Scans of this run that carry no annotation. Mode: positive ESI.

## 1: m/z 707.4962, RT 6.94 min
mz, I(rel)
114.125, 47
123.119, 48
145.091, 58
149.095, 52
161.151, 46
163.114, 44
183.118, 50
191.167, 62
219.150, 60
220.148, 49
221.143, 83
223.096, 57
235.100, 46
235.144, 91
241.174, 54
247.210, 49
253.138, 46
261.147, 100
262.135, 91
265.141, 50
294.256, 48
303.213, 51
311.146, 47
318.327, 47
330.123, 45
331.207, 56
337.295, 52
348.259, 72
349.221, 99
351.240, 50
379.249, 62
415.215, 51
563.502, 64
705.429, 70
705.501, 55
705.540, 46

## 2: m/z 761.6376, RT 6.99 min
mz, I(rel)
164.071, 1
179.130, 1
192.135, 5
193.139, 1
220.167, 2
221.174, 7
233.173, 1
236.161, 1
250.178, 5
251.184, 2
261.168, 2
262.178, 100
263.180, 16
264.183, 2
305.249, 1
374.301, 7
375.307, 2
392.312, 49
393.317, 11
394.319, 1

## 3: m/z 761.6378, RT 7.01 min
mz, I(rel)
150.093, 1
184.069, 2
192.134, 2
193.139, 1
207.156, 1
250.178, 3
261.168, 3
262.178, 100
263.179, 15
305.236, 1
374.306, 6
392.313, 34
393.317, 10
575.507, 1

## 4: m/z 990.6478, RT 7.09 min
mz, I(rel)
226.125, 1
332.192, 1
453.309, 1
463.322, 1
515.336, 1
519.265, 5
520.263, 1
531.352, 1
546.300, 1
617.392, 1
744.499, 8
745.505, 5
746.515, 1
804.540, 1
930.622, 2
931.638, 1
990.650, 100

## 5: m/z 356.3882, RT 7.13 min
mz, I(rel)
99.067, 5
99.092, 4
100.110, 12
101.044, 5
109.100, 4
113.060, 4
118.076, 4
123.118, 6
135.036, 4
142.081, 6
144.164, 5
179.184, 4
184.078, 4
192.142, 4
256.205, 4
258.174, 6
282.316, 8
295.274, 6
296.329, 54
297.334, 24
311.289, 9
314.343, 4
338.375, 100
339.382, 30
340.286, 6
340.376, 6
354.365, 13
354.405, 9
356.383, 10

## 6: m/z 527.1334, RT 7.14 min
mz, I(rel)
107.090, 2
155.060, 2
163.073, 2
203.115, 3
244.182, 2
271.240, 2
313.210, 2
365.399, 2
386.072, 2
396.100, 6
397.107, 4
411.091, 7
412.090, 4
413.105, 4
414.305, 3
423.081, 8
425.062, 4
439.085, 12
440.086, 10
440.124, 4
441.092, 8
455.111, 4
457.136, 12
458.140, 4
465.097, 3
466.099, 4
467.110, 3
481.086, 2
482.997, 2
483.107, 100
484.111, 24
485.118, 15
486.121, 5
524.574, 4
525.598, 2
527.135, 29

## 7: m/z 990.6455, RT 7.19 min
mz, I(rel)
531.280, 1
744.499, 5
745.502, 2
930.614, 1
931.622, 1
990.649, 100

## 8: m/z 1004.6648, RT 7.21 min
mz, I(rel)
758.520, 5
759.522, 2
760.531, 1
944.646, 1
1004.666, 100

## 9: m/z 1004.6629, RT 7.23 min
mz, I(rel)
758.515, 6
759.519, 3
944.648, 1
945.646, 1
1004.666, 100

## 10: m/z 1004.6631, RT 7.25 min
mz, I(rel)
153.088, 1
175.108, 1
205.123, 1
231.071, 1
273.046, 1
289.155, 1
302.182, 1
325.125, 1
401.212, 1
424.329, 1
427.335, 1
461.309, 1
467.325, 1
468.313, 1
469.256, 1
479.345, 2
488.273, 1
495.303, 1
511.289, 1
525.329, 1
529.266, 1
645.372, 1
749.955, 1
756.495, 1
758.436, 1
758.520, 6
759.518, 4
760.515, 1
944.581, 1
944.633, 2
945.637, 2
976.534, 1
986.652, 1
1002.580, 1
1002.648, 6
1004.662, 100

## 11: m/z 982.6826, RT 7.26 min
mz, I(rel)
127.111, 6
143.114, 8
185.129, 7
185.154, 7
203.108, 7
213.194, 10
239.107, 6
255.169, 32
270.181, 6
270.218, 33
340.259, 27
341.258, 11
346.256, 32
356.185, 6
368.253, 100
369.257, 35
370.263, 9
439.325, 8
440.337, 9
441.325, 7
459.344, 9
467.262, 7
467.318, 85
468.333, 24
516.372, 14
517.367, 10
524.283, 7
524.345, 93
525.314, 10
525.353, 18
526.354, 7
527.361, 6
536.588, 7
637.443, 13
638.428, 10
737.558, 6

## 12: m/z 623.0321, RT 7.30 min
mz, I(rel)
204.973, 4
289.945, 7
290.927, 4
291.936, 4
309.954, 4
329.959, 4
331.953, 13
333.949, 4
351.961, 8
353.958, 4
373.964, 4
391.975, 3
393.970, 18
395.965, 6
413.976, 15
415.972, 12
455.987, 18
457.981, 7
475.993, 21
477.990, 36
478.985, 5
494.003, 4
540.006, 100
541.009, 11
558.016, 35
559.018, 4
623.032, 98

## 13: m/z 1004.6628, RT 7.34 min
mz, I(rel)
758.516, 4
759.519, 2
760.516, 1
944.645, 1
945.641, 1
1004.664, 100

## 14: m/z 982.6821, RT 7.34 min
mz, I(rel)
213.197, 8
255.171, 16
256.173, 4
268.225, 2
270.185, 3
270.216, 18
271.218, 2
286.235, 4
340.259, 28
341.262, 6
346.258, 11
347.262, 2
368.254, 100
369.257, 18
370.262, 2
438.331, 2
439.329, 5
441.332, 2
456.341, 2
459.343, 8
460.345, 3
467.322, 79
468.326, 23
469.329, 3
498.349, 3
516.364, 8
517.367, 2
524.344, 58
525.347, 18
526.348, 4
615.442, 2
637.429, 15
638.432, 5
728.518, 2
736.534, 7
737.536, 3

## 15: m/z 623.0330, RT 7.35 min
mz, I(rel)
269.938, 5
287.948, 4
289.942, 5
290.930, 5
331.954, 9
351.961, 6
353.956, 5
393.969, 21
413.978, 13
415.972, 14
455.987, 19
457.983, 7
475.993, 22
477.989, 35
478.990, 4
540.006, 94
541.007, 10
558.016, 29
559.016, 5
623.032, 100

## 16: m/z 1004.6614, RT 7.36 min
mz, I(rel)
758.516, 6
759.519, 4
760.521, 1
944.640, 1
945.647, 1
1004.663, 100

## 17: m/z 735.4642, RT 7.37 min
mz, I(rel)
207.102, 43
211.056, 31
223.132, 30
236.148, 24
263.125, 72
317.207, 26
333.203, 35
335.147, 35
335.219, 52
349.160, 25
389.232, 26
391.244, 38
405.227, 26
405.266, 32
407.238, 65
421.253, 26
423.233, 72
424.239, 39
435.233, 54
447.236, 79
449.246, 34
461.250, 50
463.266, 41
474.378, 38
487.266, 51
501.284, 25
517.351, 31
557.347, 50
573.359, 40
575.354, 100
576.362, 25
589.375, 44
607.345, 67
608.353, 25
647.378, 50
735.469, 33

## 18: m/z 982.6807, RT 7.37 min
mz, I(rel)
184.129, 3
213.194, 9
231.208, 5
255.168, 22
256.169, 3
268.228, 3
270.180, 7
270.217, 25
271.218, 3
287.238, 5
328.239, 3
340.260, 35
341.140, 4
341.261, 9
346.257, 15
347.258, 5
368.254, 100
369.257, 24
399.318, 3
439.319, 5
453.310, 6
454.322, 4
456.350, 3
459.354, 5
467.324, 87
468.327, 12
469.326, 4
498.350, 4
516.372, 5
524.343, 52
525.346, 19
615.437, 3
637.412, 6
638.428, 6
736.523, 8
737.542, 4

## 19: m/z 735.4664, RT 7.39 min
mz, I(rel)
207.099, 17
211.060, 5
263.125, 23
317.209, 6
333.204, 8
335.148, 15
335.220, 7
377.193, 7
389.229, 6
391.210, 7
407.241, 6
423.233, 7
435.235, 11
445.254, 23
446.259, 8
447.236, 100
448.239, 26
449.245, 6
451.317, 46
452.322, 42
453.323, 8
461.251, 33
462.256, 9
463.263, 10
474.378, 8
487.265, 12
519.258, 10
557.345, 11
573.341, 28
574.344, 7
575.355, 19
589.369, 6
607.344, 44
608.349, 16
647.377, 9
735.468, 12

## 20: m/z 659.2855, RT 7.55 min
mz, I(rel)
97.061, 1
99.084, 2
109.103, 3
125.101, 1
135.119, 2
145.107, 2
161.136, 1
183.035, 2
183.138, 1
189.118, 1
208.203, 2
215.151, 1
223.140, 1
228.122, 1
234.147, 1
249.220, 1
261.085, 2
263.129, 1
263.222, 1
333.199, 1
346.202, 1
362.188, 1
364.158, 1
365.174, 1
377.318, 1
381.273, 2
389.217, 1
392.179, 1
401.258, 1
563.491, 2
578.275, 1
582.132, 1
583.242, 1
595.395, 2
657.398, 1
659.289, 100

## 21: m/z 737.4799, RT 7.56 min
mz, I(rel)
139.036, 21
207.097, 19
211.056, 35
223.128, 40
236.148, 62
253.104, 19
263.130, 19
279.121, 17
295.148, 25
311.149, 19
319.221, 18
322.136, 27
333.198, 15
335.147, 50
349.161, 19
405.219, 21
405.257, 24
407.244, 25
423.236, 26
424.243, 15
435.233, 36
456.366, 28
474.376, 100
475.381, 32
480.362, 16
498.372, 44
500.381, 15
517.346, 17
531.331, 24
556.447, 22
573.340, 27
577.364, 24
578.372, 24
599.485, 15
607.340, 23
649.377, 16

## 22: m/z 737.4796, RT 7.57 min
mz, I(rel)
207.104, 44
211.058, 22
221.113, 18
223.131, 34
236.146, 51
239.131, 19
263.122, 42
293.136, 18
294.145, 18
311.147, 20
319.222, 28
322.136, 31
323.144, 17
333.202, 18
335.147, 43
337.229, 20
406.229, 21
407.242, 31
419.240, 17
423.234, 36
435.240, 25
447.239, 33
456.363, 22
461.258, 17
474.380, 100
475.379, 41
498.379, 46
519.255, 19
559.357, 31
573.344, 26
575.393, 17
577.368, 41
578.372, 21
591.377, 17
607.342, 34
737.487, 63

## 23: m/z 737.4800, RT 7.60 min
mz, I(rel)
207.099, 16
236.148, 24
263.128, 27
267.115, 7
279.121, 9
294.141, 8
322.137, 11
333.205, 9
335.153, 10
337.233, 9
377.190, 9
407.241, 10
434.314, 7
435.236, 9
445.258, 16
446.258, 8
447.234, 100
448.235, 21
449.244, 7
456.366, 8
461.249, 41
462.254, 17
474.379, 41
475.381, 14
498.372, 14
501.249, 8
519.256, 10
559.361, 13
573.338, 28
577.370, 31
578.365, 8
589.332, 7
591.388, 10
607.343, 37
608.356, 10
737.476, 16

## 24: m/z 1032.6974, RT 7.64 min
mz, I(rel)
758.514, 7
759.523, 3
760.510, 1
944.633, 1
945.639, 1
1030.683, 1
1032.693, 100

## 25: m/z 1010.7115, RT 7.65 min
mz, I(rel)
184.148, 3
213.169, 3
213.195, 12
231.206, 4
255.170, 33
256.174, 5
268.228, 5
270.180, 5
270.213, 15
271.208, 4
340.256, 27
341.253, 5
368.251, 100
369.256, 26
370.268, 4
374.290, 20
375.292, 5
438.331, 7
439.315, 4
440.337, 5
467.323, 89
468.325, 25
469.331, 6
487.370, 8
488.375, 8
524.341, 68
525.289, 5
525.347, 23
544.358, 4
544.399, 14
609.427, 3
637.427, 23
638.382, 5
638.440, 11
736.540, 7
737.510, 5

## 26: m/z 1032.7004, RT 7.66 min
mz, I(rel)
112.054, 39
139.074, 33
144.079, 29
182.083, 36
188.065, 27
189.160, 34
195.126, 28
221.188, 39
273.146, 34
275.148, 36
276.107, 28
281.137, 46
289.160, 32
320.235, 35
348.176, 27
374.971, 31
382.237, 36
463.307, 35
465.314, 39
536.589, 29
550.324, 32
571.179, 38
587.570, 28
592.682, 34
615.439, 33
692.388, 28
699.614, 34
717.190, 30
758.539, 92
758.601, 45
759.526, 100
786.562, 32
879.462, 29
958.668, 42
1014.708, 31
1030.714, 66

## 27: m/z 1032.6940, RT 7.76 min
mz, I(rel)
259.166, 1
592.681, 1
758.517, 4
759.523, 2
760.537, 1
944.630, 1
945.653, 1
1032.697, 100

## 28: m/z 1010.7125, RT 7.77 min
mz, I(rel)
184.128, 4
213.162, 4
213.195, 12
255.171, 14
256.165, 4
259.166, 6
270.218, 31
286.234, 15
314.211, 4
340.256, 25
341.256, 6
356.285, 5
368.255, 100
369.257, 28
370.257, 6
374.289, 21
399.325, 6
411.327, 4
438.333, 4
439.324, 7
440.330, 6
463.276, 5
467.322, 74
468.325, 27
469.328, 6
482.357, 6
487.368, 10
524.343, 53
525.343, 19
544.395, 10
557.453, 4
637.436, 8
638.443, 8
736.536, 8
737.531, 9
751.460, 5

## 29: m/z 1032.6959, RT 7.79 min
mz, I(rel)
195.061, 8
255.085, 12
259.167, 100
260.178, 11
293.105, 8
449.178, 5
475.204, 8
487.192, 7
489.205, 16
490.204, 6
521.240, 7
528.271, 12
529.272, 7
545.268, 7
561.259, 14
562.265, 5
637.309, 16
676.363, 5
693.352, 10
694.335, 6
694.373, 8
695.357, 6
710.367, 7
732.414, 6
733.423, 7
750.439, 10
928.505, 6
936.586, 10
937.576, 7
969.568, 31
970.583, 12
971.568, 5
1002.559, 42
1003.560, 21
1004.567, 8
1032.690, 60

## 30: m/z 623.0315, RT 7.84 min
mz, I(rel)
125.992, 3
204.976, 3
267.942, 3
269.937, 5
274.933, 4
287.948, 4
289.943, 6
290.928, 7
291.939, 5
311.946, 4
329.961, 4
331.952, 12
333.948, 4
349.962, 3
351.959, 10
352.946, 3
353.954, 5
373.965, 6
391.974, 4
393.970, 27
395.966, 5
413.975, 17
415.973, 14
455.986, 20
457.981, 6
475.993, 30
477.987, 42
478.986, 4
494.001, 3
540.004, 100
541.009, 12
558.017, 35
559.017, 4
620.704, 3
623.030, 89

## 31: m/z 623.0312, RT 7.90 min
mz, I(rel)
125.993, 4
245.936, 3
247.934, 3
287.948, 5
289.945, 8
290.928, 5
329.959, 4
331.954, 13
333.948, 4
351.959, 8
352.946, 3
371.970, 3
373.965, 4
393.969, 25
395.964, 4
411.981, 4
413.978, 14
415.973, 17
455.987, 20
457.983, 7
475.995, 21
477.989, 40
478.987, 5
540.006, 100
541.009, 12
558.017, 40
559.016, 4
620.708, 6
623.033, 89

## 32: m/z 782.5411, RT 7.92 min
mz, I(rel)
113.023, 2
157.049, 2
184.074, 100
185.044, 6
185.078, 4
201.037, 24
202.043, 7
203.053, 23
204.059, 2
207.063, 3
295.112, 4
312.119, 8
313.126, 9
314.127, 2
320.255, 21
321.260, 5
330.149, 5
390.297, 14
391.307, 5
404.314, 14
405.315, 5
420.309, 5
498.300, 2
554.331, 11
555.339, 3
568.345, 2
582.362, 6
583.362, 7
584.374, 2
599.501, 3
612.373, 9
613.377, 3
636.363, 3
764.535, 3
765.533, 3
782.541, 27

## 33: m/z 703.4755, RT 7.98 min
mz, I(rel)
139.038, 14
153.053, 10
209.115, 28
211.058, 22
223.130, 26
247.130, 35
303.157, 39
311.148, 11
317.208, 20
335.218, 42
351.177, 30
362.170, 14
373.238, 16
375.178, 26
391.246, 33
403.244, 12
431.239, 12
433.256, 11
443.275, 12
445.256, 21
446.263, 13
457.290, 10
463.266, 41
464.266, 10
475.266, 18
485.289, 17
486.295, 35
487.302, 12
503.299, 37
515.301, 13
527.298, 90
528.305, 26
597.377, 44
598.379, 16
615.387, 100
616.390, 34

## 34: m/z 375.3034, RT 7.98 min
mz, I(rel)
135.120, 8
157.101, 31
158.102, 11
167.088, 7
170.989, 8
172.116, 9
181.097, 18
182.112, 9
183.118, 7
185.128, 11
194.115, 8
195.118, 30
197.133, 17
206.116, 8
207.120, 19
208.120, 7
209.133, 48
210.137, 18
211.148, 25
221.136, 21
222.138, 22
223.148, 42
225.162, 7
233.131, 11
234.144, 26
235.150, 52
236.149, 14
247.147, 12
249.164, 93
250.173, 100
251.177, 93
252.185, 8
261.163, 8
262.171, 10
361.289, 7
375.308, 100

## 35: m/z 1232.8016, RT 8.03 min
mz, I(rel)
109.103, 1
151.111, 1
259.169, 2
293.168, 1
339.167, 1
368.251, 1
384.214, 1
397.184, 1
410.320, 1
423.247, 1
436.330, 1
463.267, 1
467.360, 1
469.363, 1
491.279, 1
524.350, 2
527.366, 1
566.248, 1
568.564, 1
574.312, 1
578.335, 1
604.533, 1
615.397, 1
637.126, 1
661.463, 1
703.486, 1
704.460, 1
717.450, 1
758.513, 5
759.518, 2
760.513, 1
782.553, 1
986.432, 1
986.657, 3
987.648, 1
1232.800, 100

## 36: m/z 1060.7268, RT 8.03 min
mz, I(rel)
215.187, 2
237.107, 2
263.151, 2
279.121, 2
287.233, 2
341.294, 2
380.221, 2
384.219, 2
399.235, 2
415.252, 2
435.261, 2
491.244, 3
503.265, 2
508.261, 2
557.352, 2
573.337, 2
603.375, 2
607.386, 2
613.319, 2
631.427, 2
703.507, 2
705.470, 2
730.461, 2
741.455, 3
758.516, 9
759.514, 4
767.480, 2
900.589, 2
901.569, 2
913.564, 2
926.626, 2
937.540, 2
944.632, 2
1026.648, 2
1058.721, 3
1060.730, 100

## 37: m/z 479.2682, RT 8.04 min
mz, I(rel)
109.063, 2
109.102, 4
110.095, 2
138.061, 4
139.044, 2
140.144, 2
147.111, 3
152.149, 2
176.126, 2
229.132, 2
229.270, 2
256.301, 7
257.180, 2
271.171, 2
284.336, 5
309.113, 2
383.261, 2
384.245, 4
394.406, 2
479.266, 100

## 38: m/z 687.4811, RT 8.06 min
mz, I(rel)
109.102, 5
119.083, 5
131.087, 5
151.111, 7
207.098, 10
223.129, 8
263.126, 6
279.122, 7
309.166, 5
317.206, 7
319.223, 15
320.226, 5
323.143, 10
324.150, 5
335.219, 7
373.235, 7
375.248, 14
391.243, 7
435.242, 5
445.251, 5
446.257, 7
447.266, 12
461.278, 5
475.264, 8
547.357, 6
557.370, 10
558.387, 6
559.360, 100
560.365, 37
561.367, 8
597.361, 9
599.394, 17
600.399, 8
669.460, 10
685.474, 5
687.484, 17

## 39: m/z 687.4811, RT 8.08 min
mz, I(rel)
139.038, 7
207.100, 11
211.060, 11
223.129, 9
259.199, 7
263.135, 9
277.219, 20
281.137, 10
317.207, 34
319.221, 12
321.173, 6
323.145, 9
335.217, 16
373.227, 9
375.245, 10
391.238, 13
447.291, 7
448.272, 9
459.265, 8
487.258, 8
547.359, 11
549.478, 6
559.309, 8
559.361, 100
560.374, 24
561.365, 7
569.383, 7
575.364, 7
597.375, 21
598.369, 19
599.383, 17
600.393, 16
667.447, 7
669.466, 10
685.461, 19
687.479, 22

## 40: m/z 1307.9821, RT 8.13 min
mz, I(rel)
451.317, 100
452.321, 30
453.324, 5
469.328, 21
470.332, 6
471.333, 1
492.341, 1
879.648, 7
880.652, 4
881.658, 1

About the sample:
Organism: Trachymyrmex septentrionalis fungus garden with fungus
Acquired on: maXis
Method: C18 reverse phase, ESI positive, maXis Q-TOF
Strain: JKS1884
Material: fungus garden
Extract: dichloromethane-methanol 2:1
Data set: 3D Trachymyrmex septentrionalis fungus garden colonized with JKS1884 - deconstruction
